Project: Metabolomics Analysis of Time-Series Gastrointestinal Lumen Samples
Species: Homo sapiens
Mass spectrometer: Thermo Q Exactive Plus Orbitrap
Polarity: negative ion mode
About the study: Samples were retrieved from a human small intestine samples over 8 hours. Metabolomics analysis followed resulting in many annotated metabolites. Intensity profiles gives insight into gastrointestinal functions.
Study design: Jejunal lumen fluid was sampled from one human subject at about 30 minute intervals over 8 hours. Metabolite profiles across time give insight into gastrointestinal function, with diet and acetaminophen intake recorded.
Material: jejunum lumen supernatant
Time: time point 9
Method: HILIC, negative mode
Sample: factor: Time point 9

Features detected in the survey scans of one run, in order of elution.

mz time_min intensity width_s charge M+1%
89.0228 8.50 4.1e5 7 - -
116.9270 8.50 2.2e5 4 - -
316.1503 8.50 1.9e5 3 1 13
301.1508 8.50 1.2e5 3 1 11
318.1659 8.51 2.3e5 3 1 13
179.0547 8.52 3.6e5 5 1 6
349.0896 8.52 3.4e5 3 1 13
464.1770 8.52 1.3e5 3 1 16
65.0130 8.52 1.1e5 12 - -
313.1132 8.52 1.1e5 3 1 15
332.1454 8.52 9.6e4 2 - -
221.0655 8.52 9.5e4 5 - -
110.9837 8.52 8.4e4 5 - -
341.1078 8.52 6.1e5 5 1 14
116.9269 8.52 2.2e5 1 - -
404.1033 8.52 1.6e5 5 - -
346.1609 8.52 1.4e5 3 1 18
409.0952 8.52 1.3e5 5 1 16
378.1030 8.52 8.8e4 3 - -
365.1454 8.53 2.5e5 3 1 18
123.0808 8.53 2.0e5 3 - -
337.0768 8.53 8.0e4 3 1 13
132.8663 8.54 2.6e5 11 - -
281.0869 8.54 2.3e5 3 1 15
134.8635 8.54 1.7e5 95 - -
267.0978 8.54 1.5e5 3 1 11
229.0456 8.54 1.5e5 4 1 7
323.1117 8.54 1.4e5 3 1 15
387.1133 8.55 4.5e5 6 1 16
290.0873 8.55 2.9e5 11 1 13
586.2455 8.55 7.4e4 2 1 18
360.0704 8.56 9.5e4 3 1 12
116.9270 8.58 2.1e5 4 - -
116.0701 8.58 1.4e5 3 - -
260.1244 8.58 1.1e5 3 1 11
213.0867 8.58 3.2e5 3 1 10
253.0797 8.58 1.8e5 3 1 10
133.0491 8.60 1.2e5 2 - -
243.0976 8.60 8.2e4 2 1 11
385.0976 8.60 2.5e5 3 1 18
339.0921 8.60 1.6e5 3 1 14
308.1242 8.60 8.8e4 2 1 15
375.0687 8.61 2.4e5 4 1 17
145.0603 8.61 1.5e5 3 1 6
89.0228 8.62 3.6e5 2 - -
349.0896 8.62 1.2e5 4 1 13
304.1504 8.62 6.1e5 3 1 13
61.9868 8.62 1.0e5 6 - -
133.0491 8.63 1.3e5 2 - -
116.9270 8.64 2.5e5 3 - -
102.9552 8.64 7.5e4 8 - -
116.9271 8.64 2.4e5 1 - -
115.9191 8.64 1.2e5 4 - -
643.3410 8.64 1.9e5 2 1 27
391.1002 8.64 1.2e5 3 1 14
375.1875 8.66 1.5e5 2 1 19
306.0821 8.67 6.2e5 3 1 11
89.0228 8.67 3.3e5 5 - -
373.1717 8.67 1.8e5 5 1 16
274.1401 8.67 7.7e4 3 - -
265.0934 8.68 2.7e5 3 1 11
232.0250 8.68 2.5e5 2 1 8
332.1454 8.68 1.5e5 6 1 13
229.0820 8.68 1.3e5 3 1 10
172.0875 8.68 2.3e5 3 1 5
166.0330 8.68 8.0e4 4 - -
350.9711 8.68 7.9e4 3 1 18
132.8663 8.69 2.1e5 2 - -
75.0072 8.69 1.3e5 9 - -
149.0440 8.69 2.7e5 5 - -
346.1609 8.69 1.5e5 3 1 17
245.0422 8.69 1.3e5 2 - -
351.0558 8.69 1.1e5 3 1 14
216.0978 8.69 8.5e4 2 - -
213.0481 8.70 2.4e5 6 1 9
359.1563 8.70 1.2e5 3 1 16
230.1136 8.71 4.3e5 3 1 9
302.1001 8.71 3.6e5 3 1 9
128.0337 8.71 1.6e5 2 - -
242.0786 8.71 8.6e4 3 - -
131.0748 8.71 2.3e5 2 - -
374.1558 8.71 2.1e5 3 1 17
313.1121 8.71 1.9e5 3 1 12
132.0588 8.71 8.5e4 2 - -
146.0576 8.71 7.7e4 4 - -
127.0497 8.72 4.6e5 2 1 7
318.1433 8.72 4.6e5 3 1 11
237.0606 8.72 3.6e5 2 1 10
100.9323 8.72 2.1e5 3 - -
361.1720 8.72 1.9e5 3 1 13
296.1615 8.72 1.1e5 3 - -
264.1081 8.72 9.6e4 9 - -
543.2772 8.73 3.9e5 3 1 25
323.1747 8.73 3.3e5 3 1 11
131.0749 8.73 3.3e5 2 - -
132.0811 8.73 1.4e5 3 1 7
337.0258 8.73 1.4e5 4 - -
331.9943 8.73 1.2e5 4 1 9
318.1299 8.73 1.1e5 3 - -
301.1929 8.73 9.9e4 2 - -
151.0892 8.73 9.6e4 3 - -
201.0868 8.73 2.1e5 3 1 11
492.2083 8.73 1.5e5 5 1 20
572.2673 8.73 1.4e5 2 1 24
291.0205 8.73 1.2e5 4 1 21
487.1769 8.73 1.0e5 6 1 30
285.9890 8.74 1.3e5 5 1 6
331.1613 8.74 1.0e5 3 1 10
208.0506 8.74 9.3e4 5 - -
460.2036 8.74 8.2e4 4 1 43
260.1244 8.75 8.6e4 5 1 13
236.0766 8.75 7.9e4 6 - -
218.0795 8.75 2.9e5 5 1 8
357.1770 8.75 1.5e5 4 1 17
337.0767 8.76 6.0e5 3 1 15
112.9840 8.76 4.4e5 4 1 3
395.1560 8.76 1.9e5 3 1 16
294.1088 8.76 2.7e5 3 1 13
132.8663 8.76 2.4e5 5 - -
437.1665 8.76 2.0e5 2 1 19
396.1399 8.76 1.3e5 3 1 23
444.2086 8.76 1.2e5 4 1 18
323.0610 8.76 7.6e4 16 - -
116.9270 8.77 3.0e5 14 - -
106.0463 8.78 1.6e5 1 - -
280.1357 8.78 1.1e5 3 - -
275.1046 8.78 1.1e5 3 1 8
61.9868 8.78 1.1e5 33 - -
265.0931 8.78 9.0e4 3 - -
247.9812 8.79 5.7e5 3 - -
234.0776 8.79 5.1e5 3 1 6
75.0295 8.79 4.6e5 3 - -
106.0463 8.79 3.6e5 2 1 9
449.1691 8.79 2.9e5 4 - -
244.9624 8.79 2.3e5 4 1 10
330.1297 8.79 2.1e5 4 1 14
133.0127 8.79 1.8e5 17 - -
74.0232 8.79 1.8e5 3 - -
249.0607 8.79 1.3e5 58 - -
246.1086 8.79 1.3e5 2 - -
231.0588 8.79 1.2e5 3 - -
446.1878 8.80 2.3e5 3 1 17
305.0843 8.80 8.0e4 3 - -
304.1505 8.81 6.2e5 3 1 13
149.0441 8.81 5.8e5 12 - -
379.1002 8.81 2.3e5 3 1 17
216.0979 8.81 1.9e5 3 - -
295.0926 8.81 1.4e5 3 1 11
147.0284 8.81 1.2e5 4 - -
165.0114 8.81 1.1e5 4 - -
446.1504 8.81 1.0e5 4 1 26
531.2028 8.81 9.4e4 3 - -
332.1455 8.81 1.4e5 4 1 12
175.0402 8.82 2.9e5 5 1 5
196.9749 8.82 2.1e5 6 - -
494.1880 8.82 1.8e5 3 1 23
346.1609 8.82 1.5e5 3 1 12
172.0213 8.82 9.9e4 5 - -
390.8692 8.82 9.7e4 45 1 30
377.0845 8.83 5.9e5 6 1 16
288.1193 8.83 5.2e5 4 1 11
331.1613 8.83 2.3e5 3 1 15
267.1455 8.83 2.2e5 3 1 11
235.0749 8.83 9.4e4 4 - -
112.9841 8.84 4.3e5 4 1 2
387.1874 8.84 1.3e5 3 - -
445.1923 8.84 8.2e4 4 - -
89.0228 8.85 3.3e5 7 - -
273.1197 8.85 1.9e5 2 1 13
575.2306 8.85 1.6e5 3 1 26
199.0324 8.85 1.1e5 2 - -
114.0181 8.85 1.0e5 3 - -
133.0572 8.85 1.0e5 3 - -
473.1614 8.85 9.3e4 3 1 25
115.0466 8.85 8.6e4 3 - -
132.0481 8.85 8.6e4 3 - -
271.9735 8.85 8.1e4 2 - -
113.0341 8.86 2.3e5 4 1 6
100.9321 8.86 2.3e5 11 - -
460.2038 8.86 1.3e5 3 1 24
133.0647 8.86 1.2e5 2 - -
492.2296 8.87 2.1e5 3 1 21
433.1926 8.87 1.4e5 2 1 23
292.0045 8.87 1.2e5 4 1 10
317.1244 8.87 1.1e5 4 - -
493.1924 8.88 4.2e5 3 1 20
175.0234 8.88 3.0e5 18 1 10
132.0589 8.88 2.1e5 3 - -
503.1585 8.88 1.9e5 4 1 30
258.1815 8.88 1.4e5 3 1 12
325.1429 8.88 1.0e5 3 - -
505.1715 8.88 8.6e4 3 - -
513.1614 8.88 8.2e4 3 1 13
111.0072 8.88 7.8e4 9 - -
314.0985 8.88 7.8e4 5 - -
107.0859 8.88 4.7e5 3 - -
130.0463 8.88 4.5e5 3 1 6
133.0651 8.88 3.4e5 3 - -
128.0337 8.88 2.6e5 3 - -
102.0545 8.88 2.2e5 4 - -
302.1348 8.88 1.5e5 9 1 15
488.1607 8.88 1.4e5 3 1 23
321.1176 8.89 4.7e5 4 1 15
323.1302 8.89 4.4e5 4 1 14
132.8663 8.89 2.1e5 5 - -
519.2406 8.89 1.5e5 3 - -
343.0995 8.89 1.2e5 4 1 22
345.1121 8.89 9.1e4 4 - -
289.9919 8.90 2.7e5 5 - -
323.0973 8.90 2.4e5 4 1 15
318.0988 8.90 1.7e5 3 1 14
320.1113 8.90 1.2e5 4 - -
129.0178 8.90 7.5e4 70 - -
112.9841 8.91 3.6e5 3 - -
360.1403 8.91 1.0e5 4 1 24
375.1502 8.91 8.5e4 2 - -
89.0228 8.91 3.1e5 2 - -
374.1557 8.91 1.2e5 3 - -
199.0712 8.92 1.4e5 2 - -
359.1562 8.92 7.8e4 5 - -
344.1565 8.93 1.1e5 3 - -
332.1453 8.93 1.0e5 3 - -
416.1776 8.93 9.2e4 3 1 20
239.0639 8.93 7.5e4 3 - -
354.1296 8.94 9.7e4 2 - -
547.2357 8.94 4.5e5 3 1 24
269.9941 8.94 7.6e4 3 - -
145.0604 8.95 1.8e5 3 1 4
267.1455 8.95 1.2e5 3 1 13
227.1139 8.95 9.7e4 3 1 7
174.0870 8.95 1.8e5 3 1 7
243.0589 8.95 1.0e5 2 - -
131.0810 8.95 9.3e4 3 - -
149.0441 8.96 6.1e5 4 1 7
112.9841 8.96 5.0e5 3 - -
116.9270 8.96 2.2e5 9 - -
105.0178 8.96 1.3e5 4 - -
290.1349 8.96 2.2e5 3 1 11
214.0474 8.97 1.9e5 3 1 3
481.2404 8.97 8.8e4 3 1 16
424.1351 8.97 8.3e4 3 1 22
355.0869 8.98 1.1e5 4 1 17
307.0662 8.99 2.1e5 2 1 11
133.0127 8.99 1.7e5 5 - -
544.1983 9.00 8.0e4 2 1 24
115.9191 9.01 9.6e4 3 - -
89.0229 9.01 3.3e5 6 - -
112.9841 9.02 5.5e5 4 - -
100.9323 9.02 1.8e5 1 - -
553.2727 9.02 1.5e5 2 1 25
75.0072 9.02 1.2e5 16 - -
246.1086 9.02 1.2e5 3 1 10
132.8663 9.02 2.2e5 11 - -
318.1296 9.02 2.1e5 4 1 13
295.0661 9.02 1.2e5 30 - -
401.1665 9.02 1.1e5 4 1 18
404.1034 9.02 9.4e4 7 1 16
221.0656 9.03 1.1e5 10 - -
101.0229 9.03 1.2e5 18 - -
455.1007 9.03 2.0e5 7 - -
588.2622 9.03 8.0e4 3 1 26
274.1037 9.04 1.1e5 3 1 9
305.0636 9.04 1.0e5 2 - -
508.2034 9.05 1.4e5 3 1 25
371.1183 9.05 3.3e5 2 1 17
361.0897 9.05 2.9e5 2 1 13
404.1775 9.06 2.3e5 2 1 17
325.1130 9.06 2.0e5 2 1 14
116.9270 9.06 2.0e5 2 - -
370.1720 9.06 9.3e4 3 1 18
161.0441 9.07 4.5e5 8 1 7
89.0229 9.07 3.8e5 5 - -
521.1709 9.07 1.2e5 5 1 20
453.2091 9.07 9.9e4 3 - -
105.0178 9.08 1.7e5 5 - -
517.1875 9.08 1.5e5 2 1 22
235.0750 9.08 7.8e4 2 - -
496.2037 9.10 1.8e5 3 1 26
332.1454 9.10 1.9e5 3 1 16
149.0632 9.11 2.8e5 3 - -
149.0441 9.11 6.1e5 18 - -
112.9841 9.11 6.1e5 7 - -
273.1197 9.11 3.8e5 2 1 11
584.3401 9.12 1.6e5 3 1 33
105.0178 9.12 1.5e5 4 - -
290.1350 9.12 8.6e4 2 - -
131.0447 9.12 4.0e5 4 1 4
317.0538 9.13 4.9e5 2 1 10
354.1773 9.13 8.6e4 3 1 18
473.1988 9.14 5.0e5 2 1 22
167.9958 9.14 7.8e4 3 - -
232.0929 9.15 3.5e5 3 1 10
333.1406 9.15 1.7e5 2 1 13
221.0590 9.15 1.7e5 3 1 10
145.0603 9.15 1.7e5 3 1 6
243.0589 9.15 1.6e5 2 - -
315.9994 9.15 8.5e4 3 - -
259.0121 9.17 1.1e5 2 - -
216.0978 9.17 5.1e5 2 1 8
276.1192 9.17 1.8e5 3 1 11
246.1086 9.17 4.8e5 2 1 10
133.0127 9.17 1.2e5 9 - -
335.0587 9.18 1.7e5 3 1 11
75.0072 9.18 1.3e5 7 - -
290.0696 9.18 1.1e5 2 - -
482.2357 9.19 5.9e5 3 1 24
258.1815 9.19 8.0e4 3 1 12
112.9841 9.19 5.8e5 3 - -
379.1002 9.19 1.4e5 4 - -
89.0229 9.20 3.2e5 9 - -
135.0283 9.20 1.0e5 7 - -
115.9192 9.20 1.0e5 19 - -
132.8663 9.21 2.1e5 6 - -
105.0178 9.21 1.3e5 8 - -
112.9841 9.21 6.0e5 4 - -
331.1250 9.21 2.5e5 2 1 12
116.9270 9.21 1.9e5 14 - -
61.9868 9.22 9.0e4 15 - -
304.1142 9.23 2.3e5 4 1 12
202.0822 9.23 4.2e5 2 1 7
133.0127 9.23 1.4e5 3 - -
274.1038 9.23 1.2e5 3 1 10
222.0431 9.23 7.6e4 3 - -
269.0748 9.24 8.7e4 2 - -
273.0697 9.24 7.6e4 3 - -
133.0127 9.25 1.4e5 1 - -
225.0482 9.25 9.3e4 4 - -
185.0555 9.26 4.2e5 4 1 7
533.2717 9.26 1.1e5 2 1 28
268.0854 9.26 9.9e4 3 - -
131.0334 9.27 1.4e5 1 - -
133.0127 9.28 1.7e5 2 - -
261.0220 9.28 1.7e5 5 1 8
345.1406 9.28 1.3e5 3 1 13
276.1193 9.28 8.9e4 2 - -
253.1297 9.28 9.5e4 3 - -
246.1086 9.29 3.1e5 2 1 9
132.8663 9.29 2.0e5 2 - -
113.0229 9.29 1.4e5 3 - -
229.0432 9.29 7.5e4 2 - -
131.0447 9.29 1.7e5 2 - -
303.1301 9.29 1.7e5 2 1 11
89.0229 9.30 3.4e5 4 - -
244.1657 9.30 1.1e5 3 - -
113.0228 9.31 1.4e5 3 - -
274.1037 9.32 2.9e5 3 1 12
202.0821 9.32 4.4e5 3 1 7
697.2033 9.32 2.0e5 3 1 25
503.1602 9.32 1.7e5 4 1 24
617.1533 9.32 1.1e5 3 1 21
683.2241 9.32 8.8e4 3 1 32
61.0187 9.33 8.0e4 2 - -
133.0127 9.33 2.2e5 2 - -
273.9779 9.33 8.4e4 24 - -
236.0224 9.34 4.5e5 5 - -
639.2171 9.34 2.6e5 2 1 27
134.0412 9.34 1.7e5 2 - -
188.0664 9.34 1.5e5 3 - -
533.1500 9.34 1.2e5 17 1 26
189.0504 9.35 3.6e5 3 1 7
133.0127 9.35 2.4e5 2 - -
547.1292 9.35 1.0e5 12 1 29
113.0229 9.36 1.7e5 4 1 8
297.0817 9.36 1.6e5 20 - -
359.1186 9.36 1.2e5 20 - -
289.1145 9.36 1.0e5 3 - -
290.0985 9.36 8.1e4 3 - -
203.0185 9.37 2.6e5 3 1 9
132.0287 9.37 2.6e5 2 - -
387.1134 9.37 1.7e5 3 1 16
131.0335 9.37 1.6e5 17 1 11
341.1078 9.37 1.5e5 3 1 10
292.0963 9.37 9.4e4 2 1 13
477.1642 9.37 9.0e4 3 1 20
351.0726 9.37 1.1e5 6 - -
489.1427 9.37 1.0e5 12 - -
112.9841 9.38 4.1e5 2 - -
134.0413 9.38 4.4e5 2 1 13
91.0577 9.38 4.2e5 11 - -
446.1880 9.38 4.1e5 3 1 20
373.0976 9.38 9.6e4 11 - -
112.9841 9.39 3.9e5 7 - -
133.0127 9.39 2.7e5 7 - -
177.0391 9.39 2.2e5 22 - -
293.0869 9.39 2.1e5 5 1 9
132.8663 9.39 2.0e5 3 - -
503.2095 9.39 1.6e5 2 1 25
275.9761 9.39 1.2e5 12 1 12
203.0352 9.39 1.1e5 13 - -
152.0008 9.39 1.1e5 3 - -
89.0229 9.39 3.5e5 3 - -
161.0552 9.39 1.1e5 1 - -
461.1501 9.41 3.6e5 2 1 17
202.0821 9.41 1.8e5 2 1 7
332.1089 9.41 1.5e5 6 - -
551.2009 9.41 1.1e5 2 1 19
415.1449 9.41 7.5e4 2 - -
134.0413 9.42 3.8e5 4 - -
161.0553 9.42 3.5e5 2 1 6
132.0287 9.42 3.1e5 4 - -
